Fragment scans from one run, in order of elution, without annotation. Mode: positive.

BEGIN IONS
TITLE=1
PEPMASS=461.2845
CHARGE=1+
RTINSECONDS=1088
443.307 100
348.318 67
405.211 39
444.325 31
349.336 29
321.349 23
425.431 15
401.253 14
387.251 13
403.388 10
429.267 10
415.287 9
446.482 8
339.251 8
END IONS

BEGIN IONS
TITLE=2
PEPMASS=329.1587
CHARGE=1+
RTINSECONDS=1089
311.180 100
273.179 95
269.162 69
252.976 52
268.307 36
187.017 30
251.062 28
312.198 19
255.221 18
213.081 12
169.102 11
297.286 11
217.068 10
259.204 10
END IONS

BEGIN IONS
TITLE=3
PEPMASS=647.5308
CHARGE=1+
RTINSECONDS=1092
535.517 100
508.478 65
600.628 33
629.562 14
547.571 12
526.565 9
630.674 5
534.821 5
460.460 4
546.791 4
509.442 3
396.374 3
140.127 3
536.451 3
END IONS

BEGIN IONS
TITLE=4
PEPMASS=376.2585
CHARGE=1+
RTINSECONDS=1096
358.294 100
359.282 37
341.262 20
293.189 19
302.196 17
316.275 12
340.259 11
320.178 10
344.312 10
255.236 9
330.355 9
256.323 9
318.369 9
334.248 8
END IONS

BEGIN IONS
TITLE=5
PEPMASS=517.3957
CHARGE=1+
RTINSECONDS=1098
431.387 100
487.451 46
364.298 25
461.349 25
499.415 8
362.289 7
500.419 7
390.374 5
430.397 4
363.376 4
444.401 3
END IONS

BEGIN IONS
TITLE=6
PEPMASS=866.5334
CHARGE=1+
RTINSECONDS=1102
734.568 100
451.362 88
652.493 83
298.165 28
849.692 25
499.402 20
784.606 19
581.494 19
681.713 18
848.559 14
216.040 13
808.594 8
582.435 8
369.313 7
END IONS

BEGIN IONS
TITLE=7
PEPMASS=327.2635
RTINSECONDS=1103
169.078 100
309.225 15
214.133 15
251.044 8
267.139 6
151.114 5
205.098 5
70.082 4
225.145 4
285.230 3
137.044 3
271.174 3
155.140 2
END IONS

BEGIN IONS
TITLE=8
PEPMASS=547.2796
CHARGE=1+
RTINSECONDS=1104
461.382 100
103.039 52
349.258 45
133.086 31
435.318 25
165.091 22
121.065 15
292.234 15
291.231 10
393.320 10
167.979 9
277.216 8
247.205 8
209.116 7
END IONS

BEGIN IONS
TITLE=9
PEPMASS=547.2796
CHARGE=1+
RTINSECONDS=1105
529.476 100
530.488 86
461.456 44
435.413 18
349.342 11
417.267 10
485.376 4
418.286 3
403.432 2
END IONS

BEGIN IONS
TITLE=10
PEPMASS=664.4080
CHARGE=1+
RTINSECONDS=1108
615.333 100
156.959 27
271.005 25
608.484 11
647.492 8
551.473 7
646.523 4
552.433 4
229.064 4
524.345 3
573.425 3
632.690 3
631.594 3
501.325 3
END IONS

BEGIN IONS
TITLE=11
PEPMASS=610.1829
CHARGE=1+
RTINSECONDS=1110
355.069 100
285.009 26
221.084 24
299.061 21
149.044 16
239.094 15
281.050 13
415.035 11
400.983 10
418.994 7
184.073 5
344.976 5
167.055 5
266.998 4
END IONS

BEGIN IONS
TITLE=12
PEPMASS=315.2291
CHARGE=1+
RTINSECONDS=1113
297.220 100
233.218 60
208.977 41
259.153 31
133.112 24
165.147 24
245.226 21
149.121 17
273.243 15
287.265 14
193.197 14
255.190 13
257.298 13
279.165 11
END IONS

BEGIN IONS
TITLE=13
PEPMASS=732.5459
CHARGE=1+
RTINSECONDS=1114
133.086 100
184.073 42
177.112 25
117.091 15
131.070 6
97.101 4
257.246 3
113.132 3
111.117 3
221.137 3
169.195 3
175.096 3
99.117 2
END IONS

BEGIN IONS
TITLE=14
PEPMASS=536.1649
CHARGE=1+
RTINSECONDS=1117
299.061 100
281.050 60
149.044 52
415.035 48
344.975 20
359.027 15
167.055 14
133.086 12
223.063 11
221.083 10
341.017 9
239.110 5
239.091 5
326.964 5
END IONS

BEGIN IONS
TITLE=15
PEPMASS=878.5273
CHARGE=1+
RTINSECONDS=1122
843.460 100
271.028 73
861.744 24
385.234 15
499.277 11
860.479 9
229.167 7
841.858 7
791.726 6
727.618 6
801.675 5
571.383 5
613.443 4
631.497 4
END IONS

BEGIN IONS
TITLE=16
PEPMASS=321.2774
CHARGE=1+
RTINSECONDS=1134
209.106 100
303.221 67
151.091 7
265.187 6
149.146 6
275.248 5
285.269 5
237.207 5
193.199 5
123.145 5
247.270 4
261.158 4
223.186 3
219.172 3
END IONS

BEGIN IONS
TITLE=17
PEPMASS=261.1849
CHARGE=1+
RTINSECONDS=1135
243.169 100
205.166 52
149.081 41
203.169 34
191.136 32
177.225 22
219.140 15
163.172 12
244.116 10
135.064 9
201.187 8
151.186 7
165.169 6
191.974 3
END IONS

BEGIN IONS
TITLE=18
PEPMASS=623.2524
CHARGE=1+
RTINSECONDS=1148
567.189 100
393.085 37
623.250 33
175.111 20
525.179 19
255.077 18
449.148 17
369.182 14
313.119 12
581.241 9
435.095 7
511.126 6
337.023 5
184.073 5
END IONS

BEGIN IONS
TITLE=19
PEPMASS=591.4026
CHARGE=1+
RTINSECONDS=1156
533.432 100
574.444 51
591.410 25
573.484 17
532.739 7
478.485 6
531.383 5
479.539 4
582.544 3
383.347 3
559.371 3
451.454 2
503.460 2
END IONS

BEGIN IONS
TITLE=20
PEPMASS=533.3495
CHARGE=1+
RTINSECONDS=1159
515.427 100
516.377 57
392.328 54
477.353 48
497.455 33
475.389 31
391.372 20
473.440 18
403.346 17
390.325 17
435.389 13
445.326 13
524.996 13
421.457 12
END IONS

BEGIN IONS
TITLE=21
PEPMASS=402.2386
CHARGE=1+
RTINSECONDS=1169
318.274 100
384.366 75
385.251 52
383.408 21
367.262 13
346.331 9
366.336 8
300.348 7
357.377 7
365.424 7
325.229 5
374.449 5
239.274 5
393.353 4
END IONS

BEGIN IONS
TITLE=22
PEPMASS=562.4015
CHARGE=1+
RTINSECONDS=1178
553.638 100
545.463 68
544.539 34
281.313 17
554.521 11
502.604 9
282.200 8
543.817 7
489.425 5
362.248 5
504.513 5
530.464 4
477.389 4
394.328 4
END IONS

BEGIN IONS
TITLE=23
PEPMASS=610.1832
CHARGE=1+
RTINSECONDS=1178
355.069 100
285.009 28
221.084 26
299.061 22
149.044 17
239.094 16
281.050 12
400.984 11
415.035 10
418.994 8
167.055 5
344.976 5
266.998 4
184.073 3
END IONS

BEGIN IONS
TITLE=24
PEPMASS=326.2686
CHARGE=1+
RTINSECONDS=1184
298.310 100
284.294 41
95.085 2
109.101 2
END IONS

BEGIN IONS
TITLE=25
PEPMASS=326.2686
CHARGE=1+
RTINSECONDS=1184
183.052 100
298.306 73
308.293 34
309.272 28
284.292 24
291.256 7
183.860 4
280.292 3
294.209 3
290.241 3
266.222 3
END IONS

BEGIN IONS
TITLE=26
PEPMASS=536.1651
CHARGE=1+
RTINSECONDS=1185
299.061 100
281.050 60
149.044 49
415.035 45
344.975 19
359.028 16
167.055 14
184.073 10
221.084 10
223.063 9
341.017 8
239.094 7
326.965 5
503.106 4
END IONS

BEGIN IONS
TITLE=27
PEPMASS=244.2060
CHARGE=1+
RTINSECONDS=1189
226.198 100
227.199 31
209.189 19
167.147 8
184.185 4
187.127 3
188.241 2
149.078 2
END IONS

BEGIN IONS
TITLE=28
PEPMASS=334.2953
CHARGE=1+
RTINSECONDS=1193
131.062 100
113.070 34
316.368 25
317.289 16
85.097 7
212.267 5
97.134 5
123.090 5
233.230 4
299.327 4
194.160 3
211.241 3
167.180 3
99.117 3
END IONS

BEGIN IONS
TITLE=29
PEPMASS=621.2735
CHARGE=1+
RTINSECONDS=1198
621.271 100
565.209 94
509.147 16
433.116 10
377.054 6
END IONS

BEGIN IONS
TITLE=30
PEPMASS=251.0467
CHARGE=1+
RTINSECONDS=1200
233.138 100
123.043 17
209.183 16
109.126 12
215.184 11
193.205 10
175.005 10
195.120 10
205.144 10
149.177 9
163.104 9
181.219 8
223.147 7
191.162 7
END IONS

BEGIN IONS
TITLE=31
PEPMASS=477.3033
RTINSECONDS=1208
102.128 100
365.177 23
364.174 18
243.135 18
421.240 7
459.386 6
308.114 4
123.117 4
109.101 4
309.114 4
415.390 3
363.171 3
95.086 3
123.080 3
END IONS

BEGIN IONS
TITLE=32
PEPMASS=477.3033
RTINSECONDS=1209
421.294 100
420.339 34
459.434 12
365.232 9
419.308 7
364.237 5
421.945 3
460.356 3
END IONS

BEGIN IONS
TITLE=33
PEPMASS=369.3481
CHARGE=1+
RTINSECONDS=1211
351.331 100
352.398 41
327.273 36
309.324 34
333.386 17
313.148 17
323.331 11
197.253 9
243.149 8
295.316 8
229.154 8
247.230 7
281.312 7
334.390 7
END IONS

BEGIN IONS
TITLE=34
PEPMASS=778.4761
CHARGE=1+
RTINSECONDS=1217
729.452 100
271.049 98
156.917 73
761.688 24
229.120 15
385.145 15
511.458 12
760.810 9
727.964 9
457.341 9
593.661 8
687.473 7
573.229 7
403.223 6
END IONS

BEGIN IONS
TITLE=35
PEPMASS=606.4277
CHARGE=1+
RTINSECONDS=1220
493.447 100
184.017 61
494.463 54
588.513 50
492.474 31
589.516 30
551.315 27
265.213 27
594.884 26
597.964 23
267.272 21
548.341 17
466.532 17
381.429 15
END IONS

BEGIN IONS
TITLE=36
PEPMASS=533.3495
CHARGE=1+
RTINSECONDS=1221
515.457 100
516.369 73
477.296 63
524.989 59
473.315 31
514.492 24
475.429 21
501.510 20
524.371 20
489.304 13
457.380 9
491.334 9
459.515 9
391.434 9
END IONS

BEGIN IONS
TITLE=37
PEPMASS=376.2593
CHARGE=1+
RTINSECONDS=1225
358.309 100
359.340 50
293.214 29
302.181 15
341.275 12
316.290 9
348.411 9
292.282 8
332.337 8
334.296 7
320.325 7
301.186 6
344.272 6
340.357 6
END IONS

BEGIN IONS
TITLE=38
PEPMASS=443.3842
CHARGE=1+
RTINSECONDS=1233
425.378 100
426.327 20
383.284 18
387.324 16
397.197 12
385.228 11
407.405 11
369.244 10
299.225 10
359.255 9
411.357 9
265.139 9
380.415 8
281.246 8
END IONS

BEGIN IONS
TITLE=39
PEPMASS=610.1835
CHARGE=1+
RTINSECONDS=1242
355.069 100
285.009 97
221.084 54
299.061 50
149.044 44
239.094 32
281.051 30
400.984 24
418.994 19
344.975 16
184.073 14
266.998 13
167.055 13
415.036 8
END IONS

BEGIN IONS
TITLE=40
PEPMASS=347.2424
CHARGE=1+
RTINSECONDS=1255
291.171 100
329.297 44
235.205 17
225.214 5
193.156 4
330.342 4
319.349 4
291.933 3
311.383 3
263.323 3
301.353 3
207.209 3
273.310 2
123.096 2
END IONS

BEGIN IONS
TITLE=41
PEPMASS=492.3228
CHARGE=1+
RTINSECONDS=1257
475.367 100
474.377 19
436.352 3
457.399 2
483.701 2
419.376 2
434.391 2
END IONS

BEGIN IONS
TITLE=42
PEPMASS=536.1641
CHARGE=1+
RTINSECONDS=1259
299.061 100
281.051 60
149.045 57
415.036 40
344.976 24
167.055 16
359.028 15
221.084 10
223.063 10
341.017 8
239.094 7
326.965 5
104.107 5
225.042 5
END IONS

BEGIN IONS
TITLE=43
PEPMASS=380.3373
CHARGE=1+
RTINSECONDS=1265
363.354 100
362.347 47
380.338 14
348.270 5
344.317 4
252.229 3
324.107 2
320.377 2
322.332 2
END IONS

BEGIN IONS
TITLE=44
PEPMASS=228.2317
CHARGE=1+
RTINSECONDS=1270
210.177 100
211.169 88
192.247 34
182.149 25
169.115 19
200.213 14
175.216 14
153.154 13
154.181 11
99.139 10
152.196 7
158.155 7
144.145 6
149.175 5
END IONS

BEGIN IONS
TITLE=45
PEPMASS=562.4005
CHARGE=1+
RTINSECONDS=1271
544.680 100
545.417 28
543.781 15
499.444 13
450.419 13
503.430 13
421.360 11
526.500 11
504.527 11
530.498 11
475.442 10
392.372 9
391.758 9
527.481 9
END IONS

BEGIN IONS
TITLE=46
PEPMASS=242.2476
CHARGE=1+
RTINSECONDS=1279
224.200 100
225.160 100
200.166 26
206.202 23
182.229 20
140.102 18
184.225 12
214.203 11
207.184 10
142.079 9
170.099 8
205.252 8
213.217 6
164.827 6
END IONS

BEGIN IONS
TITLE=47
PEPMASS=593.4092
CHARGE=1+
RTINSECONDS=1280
535.454 100
575.541 26
584.836 18
534.436 18
533.330 17
576.562 11
561.472 5
537.247 5
548.553 4
517.504 4
557.586 4
585.549 4
505.310 3
481.521 3
END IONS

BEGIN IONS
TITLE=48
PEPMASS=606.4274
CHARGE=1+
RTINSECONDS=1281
184.013 100
588.489 90
493.434 42
594.928 40
494.443 37
589.427 35
551.142 34
265.314 31
465.457 19
267.297 18
597.866 17
574.592 17
548.442 16
571.507 16
END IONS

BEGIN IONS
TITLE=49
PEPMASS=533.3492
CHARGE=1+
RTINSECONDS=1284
255.272 100
515.425 89
477.233 69
516.391 29
421.377 26
473.400 18
524.298 16
497.515 16
392.349 13
459.371 10
405.189 8
445.292 8
501.479 8
211.057 8
END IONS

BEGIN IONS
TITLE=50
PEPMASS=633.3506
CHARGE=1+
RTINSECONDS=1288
597.415 100
419.270 45
216.080 18
383.347 7
567.380 5
598.145 4
615.334 4
616.507 3
570.476 3
501.353 3
573.562 2
575.525 2
END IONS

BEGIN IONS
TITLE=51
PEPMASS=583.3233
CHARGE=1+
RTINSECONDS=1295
565.353 100
341.271 26
527.300 8
525.458 6
442.463 6
498.343 5
566.315 5
551.571 3
523.348 3
572.144 2
548.388 2
END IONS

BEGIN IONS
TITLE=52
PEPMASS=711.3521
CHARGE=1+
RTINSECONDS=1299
653.298 100
678.406 34
597.235 23
369.181 15
184.073 12
255.232 8
443.238 8
283.264 5
140.143 5
256.233 4
123.116 3
168.137 3
527.331 3
417.223 3
END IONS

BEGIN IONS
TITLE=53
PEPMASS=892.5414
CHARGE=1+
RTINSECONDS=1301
271.046 100
843.547 46
679.465 45
229.107 19
385.154 18
457.298 16
875.829 11
571.387 9
801.545 9
874.746 9
544.422 7
283.292 7
499.389 7
384.196 6
END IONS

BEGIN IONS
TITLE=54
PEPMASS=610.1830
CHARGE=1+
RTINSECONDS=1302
355.069 100
285.009 35
221.084 28
299.061 25
149.044 19
239.094 18
281.051 15
184.073 13
400.984 12
415.035 9
418.994 9
344.975 6
167.055 6
266.998 5
END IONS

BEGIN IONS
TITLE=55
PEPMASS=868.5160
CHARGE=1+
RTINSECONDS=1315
371.218 100
654.467 59
581.420 38
453.308 33
499.308 32
216.126 31
821.612 29
298.199 19
736.599 17
571.435 12
324.181 11
699.503 11
416.333 5
693.589 4
END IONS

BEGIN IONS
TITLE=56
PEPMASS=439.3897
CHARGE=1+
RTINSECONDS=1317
421.376 100
422.491 35
379.337 22
383.221 22
351.327 16
403.458 15
381.418 14
365.323 12
393.382 8
395.298 8
317.321 8
411.382 6
407.313 5
337.339 5
END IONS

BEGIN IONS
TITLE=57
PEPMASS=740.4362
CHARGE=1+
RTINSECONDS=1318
371.217 100
123.117 20
740.432 17
324.216 15
202.107 14
331.186 7
397.232 5
453.295 3
255.231 3
693.431 3
END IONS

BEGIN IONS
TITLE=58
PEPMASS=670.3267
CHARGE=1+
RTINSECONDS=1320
653.408 100
652.534 27
255.218 22
611.438 18
557.481 7
635.548 7
614.342 6
555.561 6
612.484 5
281.257 5
283.216 5
610.505 5
558.527 5
638.620 5
END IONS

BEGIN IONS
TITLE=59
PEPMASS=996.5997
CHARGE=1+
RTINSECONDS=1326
581.481 100
782.611 85
864.738 71
298.215 22
499.403 19
699.492 18
216.081 14
821.717 5
367.349 3
568.319 2
808.643 2
END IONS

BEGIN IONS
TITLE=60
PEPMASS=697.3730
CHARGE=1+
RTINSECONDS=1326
639.319 100
611.324 78
369.182 57
255.231 40
256.234 31
583.256 25
103.039 21
433.153 17
184.073 14
269.246 8
270.250 7
377.090 6
387.192 6
621.308 5
END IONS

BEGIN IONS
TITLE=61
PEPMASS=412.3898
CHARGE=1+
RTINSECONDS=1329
395.352 100
394.390 55
348.346 54
349.329 29
352.353 14
366.440 10
377.302 8
365.374 8
367.393 7
356.338 6
269.189 6
370.404 5
338.408 5
382.455 5
END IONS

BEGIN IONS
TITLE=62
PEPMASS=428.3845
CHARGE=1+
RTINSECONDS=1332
318.945 100
411.330 77
410.428 70
428.389 62
270.300 29
341.104 25
285.238 20
316.350 20
383.346 19
368.251 16
365.400 15
266.329 10
315.339 10
209.006 9
END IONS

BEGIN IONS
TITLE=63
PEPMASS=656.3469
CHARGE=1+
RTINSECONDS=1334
255.231 100
269.247 100
103.039 26
133.086 22
600.248 15
184.072 12
199.132 12
158.153 9
370.185 8
473.322 6
116.107 6
544.189 5
527.366 5
123.116 5
END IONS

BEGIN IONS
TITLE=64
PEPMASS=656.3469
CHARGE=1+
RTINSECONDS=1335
639.431 100
638.368 27
600.358 20
255.201 17
581.344 13
269.282 10
596.381 6
597.439 5
463.361 5
598.590 4
607.292 4
515.514 4
457.201 3
199.123 3
END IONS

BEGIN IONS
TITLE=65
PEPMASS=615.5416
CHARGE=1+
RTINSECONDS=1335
615.540 100
140.143 37
503.415 12
502.413 11
476.404 10
460.411 10
461.415 6
475.398 6
141.147 4
501.414 4
364.280 2
363.274 2
348.287 1
390.295 1
END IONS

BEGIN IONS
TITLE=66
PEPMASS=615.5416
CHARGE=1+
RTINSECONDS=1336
502.545 100
503.488 73
475.494 24
476.481 23
460.533 11
461.526 5
140.132 4
599.638 3
364.340 2
363.345 2
END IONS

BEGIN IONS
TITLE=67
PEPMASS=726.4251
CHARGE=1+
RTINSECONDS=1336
639.319 100
611.324 71
184.073 62
369.182 37
255.231 29
726.422 23
357.145 20
583.251 15
433.150 13
309.279 12
215.126 9
606.554 8
133.085 8
543.493 7
END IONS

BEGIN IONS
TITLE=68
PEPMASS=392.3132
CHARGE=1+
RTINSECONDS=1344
374.327 100
262.182 68
250.192 32
221.177 15
375.290 15
220.176 9
347.339 9
222.129 7
276.283 7
261.193 5
337.004 5
264.236 5
238.220 5
233.246 5
END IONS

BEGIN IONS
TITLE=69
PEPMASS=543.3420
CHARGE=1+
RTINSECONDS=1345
525.381 100
526.354 50
485.400 37
430.497 34
511.454 29
283.278 23
403.288 21
431.451 21
483.370 19
534.627 16
507.373 16
524.429 13
458.178 13
508.428 11
END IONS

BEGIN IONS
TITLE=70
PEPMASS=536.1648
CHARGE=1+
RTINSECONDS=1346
299.061 100
281.050 61
149.044 51
415.035 45
116.107 38
344.975 23
359.028 17
167.055 15
221.084 11
223.063 10
239.094 7
341.016 6
123.117 6
326.964 5
END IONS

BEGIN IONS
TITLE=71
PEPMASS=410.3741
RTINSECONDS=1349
392.366 100
352.389 70
410.373 64
393.329 38
391.427 17
369.206 15
282.336 12
280.181 10
364.396 10
374.455 9
354.269 9
375.362 8
378.336 8
281.239 7
END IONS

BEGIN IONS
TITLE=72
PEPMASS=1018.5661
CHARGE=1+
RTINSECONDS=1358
1001.760 100
283.233 48
777.471 31
833.634 21
1000.439 17
549.499 11
719.644 10
983.796 7
933.519 6
493.422 6
827.601 6
825.260 5
327.204 5
689.548 5
END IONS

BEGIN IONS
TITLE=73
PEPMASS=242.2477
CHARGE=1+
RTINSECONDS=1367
224.190 100
207.210 34
186.800 20
200.203 19
186.138 12
124.139 7
196.059 7
88.109 7
184.210 6
178.090 6
166.156 6
171.156 5
130.170 5
60.049 5
END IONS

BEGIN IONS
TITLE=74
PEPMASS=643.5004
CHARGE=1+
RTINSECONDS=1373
643.500 100
531.375 49
445.315 24
557.440 13
489.378 10
475.313 4
377.253 4
309.278 4
501.378 3
378.261 2
133.086 1
571.455 1
514.385 1
END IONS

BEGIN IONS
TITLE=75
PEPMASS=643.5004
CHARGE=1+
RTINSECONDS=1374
531.469 100
557.562 17
445.428 13
532.146 5
378.364 5
475.411 4
489.503 4
501.496 3
634.835 3
613.524 2
END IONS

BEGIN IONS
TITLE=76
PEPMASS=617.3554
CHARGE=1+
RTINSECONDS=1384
581.425 100
504.477 55
503.501 28
477.448 13
505.489 10
476.481 7
502.536 5
462.446 5
461.481 3
599.585 3
478.393 3
601.631 2
582.416 2
END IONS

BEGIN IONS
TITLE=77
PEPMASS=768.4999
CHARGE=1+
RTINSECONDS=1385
721.592 100
453.375 93
481.464 75
399.367 52
571.512 52
371.257 30
567.557 27
693.619 20
599.564 15
751.637 12
324.242 10
284.259 10
750.580 10
668.518 9
END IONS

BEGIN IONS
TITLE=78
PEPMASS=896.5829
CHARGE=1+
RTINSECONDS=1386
581.484 100
764.679 95
699.506 53
481.411 41
298.159 22
821.753 15
682.681 15
399.310 14
499.413 8
216.115 7
599.444 6
864.793 5
809.598 4
663.568 4
END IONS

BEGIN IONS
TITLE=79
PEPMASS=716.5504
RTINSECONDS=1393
133.086 100
184.073 35
177.112 22
117.091 13
97.101 5
283.263 4
111.117 4
131.070 3
103.039 3
175.096 3
309.279 3
END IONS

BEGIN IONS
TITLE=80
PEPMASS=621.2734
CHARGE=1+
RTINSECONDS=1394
565.210 100
621.272 90
509.147 18
433.117 14
377.054 8
508.395 5
184.073 4
369.182 2
309.278 2
END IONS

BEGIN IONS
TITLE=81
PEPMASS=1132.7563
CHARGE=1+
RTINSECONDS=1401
309.278 100
171.137 32
227.200 30
199.168 9
133.085 6
99.044 5
111.044 4
125.059 2
95.085 2
307.052 2
END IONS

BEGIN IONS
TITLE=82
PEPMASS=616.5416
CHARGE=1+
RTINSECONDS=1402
616.540 100
140.143 13
504.415 6
141.146 6
503.413 6
476.400 3
477.404 3
461.414 2
502.413 2
462.416 2
460.410 1
142.150 1
601.514 1
END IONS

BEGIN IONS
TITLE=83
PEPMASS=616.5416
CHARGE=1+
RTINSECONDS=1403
503.484 100
504.504 45
502.521 30
476.505 24
477.563 11
461.556 8
475.555 6
598.663 6
599.620 3
600.643 3
140.154 3
460.465 3
601.698 2
END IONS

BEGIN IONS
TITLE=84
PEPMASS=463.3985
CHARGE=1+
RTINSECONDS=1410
463.400 100
351.273 42
309.275 16
197.150 6
420.255 3
140.106 2
405.332 2
391.353 2
217.085 2
123.117 1
279.228 1
419.250 1
END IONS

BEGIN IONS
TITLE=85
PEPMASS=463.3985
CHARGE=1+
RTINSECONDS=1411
351.323 100
445.377 34
309.269 22
446.187 19
405.419 8
402.352 6
420.280 5
403.335 5
391.424 5
427.444 3
197.153 3
431.473 3
355.863 3
444.483 3
END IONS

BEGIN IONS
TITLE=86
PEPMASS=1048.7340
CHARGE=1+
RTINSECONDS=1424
1031.852 100
309.294 53
353.321 8
441.423 7
335.392 4
485.418 4
723.555 4
397.363 3
987.894 3
1030.589 3
943.892 2
573.594 2
END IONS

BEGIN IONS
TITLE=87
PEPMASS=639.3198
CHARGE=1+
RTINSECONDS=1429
611.395 100
583.340 27
369.214 12
621.365 5
433.198 4
612.157 3
END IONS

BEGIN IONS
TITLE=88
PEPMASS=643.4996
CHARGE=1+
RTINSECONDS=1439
531.421 100
557.506 92
490.438 40
613.556 30
587.508 23
378.297 20
475.374 18
445.442 11
625.540 9
501.451 8
516.466 6
488.463 5
556.511 4
489.460 3
END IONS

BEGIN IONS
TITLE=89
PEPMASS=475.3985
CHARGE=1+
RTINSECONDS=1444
363.309 100
321.313 26
460.442 21
419.298 18
403.411 9
209.132 4
457.407 3
364.205 2
END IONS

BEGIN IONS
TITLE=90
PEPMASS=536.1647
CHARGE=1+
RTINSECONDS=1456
299.061 100
281.051 59
149.044 50
415.036 41
344.976 22
167.055 17
184.073 17
359.028 16
221.084 11
223.063 10
341.017 9
104.107 8
239.094 6
326.965 5
END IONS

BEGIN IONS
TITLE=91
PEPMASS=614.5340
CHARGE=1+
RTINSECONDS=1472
502.473 100
475.472 28
596.570 12
597.511 11
460.447 11
501.575 9
503.449 7
415.299 5
357.086 4
358.099 3
359.139 3
363.331 3
599.685 3
476.438 2
END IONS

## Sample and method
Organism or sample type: Homo sapiens
Instrument: LTQ Orbitrap Velos
Study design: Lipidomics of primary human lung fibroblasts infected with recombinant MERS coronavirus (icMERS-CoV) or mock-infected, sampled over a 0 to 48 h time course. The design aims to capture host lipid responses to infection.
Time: 36 h
Material: primary lung fibroblasts
Method: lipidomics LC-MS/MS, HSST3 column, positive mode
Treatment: mock infection (control)
Title: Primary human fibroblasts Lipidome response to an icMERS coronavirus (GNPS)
